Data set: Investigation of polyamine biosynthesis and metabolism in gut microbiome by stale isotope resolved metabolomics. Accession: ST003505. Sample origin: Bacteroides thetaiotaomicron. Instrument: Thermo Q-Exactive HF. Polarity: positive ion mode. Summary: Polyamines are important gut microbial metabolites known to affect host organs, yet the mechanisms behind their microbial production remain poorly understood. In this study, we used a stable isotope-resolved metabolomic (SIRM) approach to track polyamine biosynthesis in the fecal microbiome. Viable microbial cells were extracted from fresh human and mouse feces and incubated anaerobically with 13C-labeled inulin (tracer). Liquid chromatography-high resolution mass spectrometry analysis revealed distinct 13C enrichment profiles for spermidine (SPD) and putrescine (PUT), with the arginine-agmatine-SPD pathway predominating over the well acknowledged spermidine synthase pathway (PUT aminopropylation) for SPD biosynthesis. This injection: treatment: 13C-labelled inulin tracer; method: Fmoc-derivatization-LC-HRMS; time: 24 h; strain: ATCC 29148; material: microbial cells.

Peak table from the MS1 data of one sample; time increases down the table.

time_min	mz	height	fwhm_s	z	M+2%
18.73	125.9864	4.7e6	5	-	-
18.73	98.5125	4.4e6	5	-	-
18.73	82.5377	2.5e6	42	-	-
18.73	121.0650	1.2e6	23	-	-
18.74	84.9603	3.1e6	5	-	-
18.78	125.9864	3.8e6	2	-	-
18.78	98.5125	3.8e6	2	-	-
18.82	90.5264	5.9e6	17	-	-
18.82	99.5316	5.2e6	8	-	-
18.82	98.5125	4.1e6	5	-	-
18.82	97.0081	3.2e6	14	-	-
18.82	88.0237	1.1e6	10	-	-
18.86	125.9865	4.5e6	7	-	-
18.86	113.9640	3.6e6	15	-	-
18.87	79.0185	1.3e6	21	-	-
18.90	78.9977	2.6e6	4	-	-
18.91	98.5125	3.8e6	3	-	-
18.96	125.9865	4.3e6	4	-	-
18.96	78.9977	2.7e6	14	-	-
18.97	98.5125	3.9e6	4	-	-
19.00	88.0237	1.0e6	10	-	-
19.01	148.0186	6.8e6	17	-	-
19.01	125.9865	5.0e6	8	-	-
19.01	121.0651	1.2e6	66	-	-
19.02	79.0185	1.2e6	9	-	-
19.06	101.0795	1.6e6	7	-	-
19.07	90.5264	5.8e6	5	-	-
19.07	113.9640	3.4e6	4	-	-
19.07	97.0081	3.1e6	12	-	-
19.07	130.1592	1.6e6	9	-	-
19.08	127.9893	8.1e5	11	-	-
19.13	99.5316	5.7e6	19	-	-
19.13	90.5264	5.6e6	3	-	-
19.13	125.9865	4.3e6	6	-	-
19.13	98.5125	3.6e6	3	-	-
19.14	113.9640	3.0e6	7	-	-
19.18	118.9842	9.9e5	86	-	-
19.19	90.5264	4.9e6	4	-	-
19.19	98.5125	3.4e6	2	-	-
19.19	79.0185	1.2e6	6	-	-
19.23	148.0186	5.7e6	2	-	-
19.23	90.5264	5.6e6	4	-	-
19.23	99.5316	4.6e6	3	-	-
19.23	98.5125	3.4e6	5	-	-
19.24	78.9977	2.6e6	6	-	-
19.26	97.0081	3.2e6	6	-	-
19.26	113.9640	3.2e6	7	-	-
19.28	148.0186	6.4e6	5	-	-
19.28	99.5316	6.0e6	9	-	-
19.28	125.9865	4.6e6	7	-	-
19.28	82.5377	2.4e6	24	-	-
19.28	127.9894	8.5e5	22	-	-
19.33	84.9603	3.1e6	2	-	-
19.34	101.0799	1.4e6	4	-	-
19.35	148.0186	5.4e6	5	-	-
19.36	113.9640	3.0e6	6	-	-
19.37	78.9977	2.4e6	7	-	-
19.37	116.0345	7.6e5	16	-	-
19.40	84.9603	3.3e6	4	-	-
19.40	106.9923	2.5e6	13	-	-
19.42	78.9977	2.5e6	6	-	-
19.42	130.9666	8.7e5	24	-	-
19.43	90.5264	5.6e6	9	-	-
19.43	148.0186	5.1e6	2	-	-
19.43	125.9865	4.4e6	6	-	-
19.43	98.5125	3.3e6	14	-	-
19.49	101.0795	1.7e6	5	-	-
19.50	84.9603	3.4e6	8	-	-
19.51	113.9640	2.8e6	10	-	-
19.56	148.0186	5.2e6	8	-	-
19.56	125.9864	3.8e6	5	-	-
19.58	97.0081	2.7e6	19	-	-
19.58	113.9640	2.6e6	10	-	-
19.58	130.9666	8.0e5	18	-	-
19.60	84.9604	3.2e6	5	-	-
19.61	148.0185	5.7e6	4	-	-
19.61	99.5316	4.0e6	5	-	-
19.63	84.9603	3.3e6	4	-	-
19.63	106.9925	2.4e6	4	-	-
19.65	106.9923	2.0e6	7	-	-
19.66	90.5264	4.6e6	13	-	-
19.66	99.5316	4.1e6	8	-	-
19.69	125.9864	3.9e6	6	-	-
19.69	82.5377	2.1e6	30	-	-
19.70	113.9640	2.7e6	4	-	-
19.70	101.0795	1.7e6	17	-	-
19.71	106.9924	2.2e6	2	-	-
19.72	97.0081	2.5e6	4	-	-
19.78	125.9864	4.0e6	3	-	-
19.81	113.9640	2.4e6	5	-	-
19.83	90.5264	3.8e6	3	-	-
19.84	97.0081	2.4e6	6	-	-
19.85	84.9603	3.4e6	5	-	-
19.86	125.9864	3.8e6	8	-	-
19.87	148.0185	5.2e6	16	-	-
19.87	113.9640	2.3e6	2	-	-
19.87	130.1592	1.4e6	9	-	-
19.88	88.0237	8.4e5	6	-	-
19.93	84.9603	3.2e6	5	-	-
19.93	97.0083	2.5e6	3	-	-
19.94	101.0795	1.6e6	12	-	-
19.96	130.1592	1.4e6	2	-	-
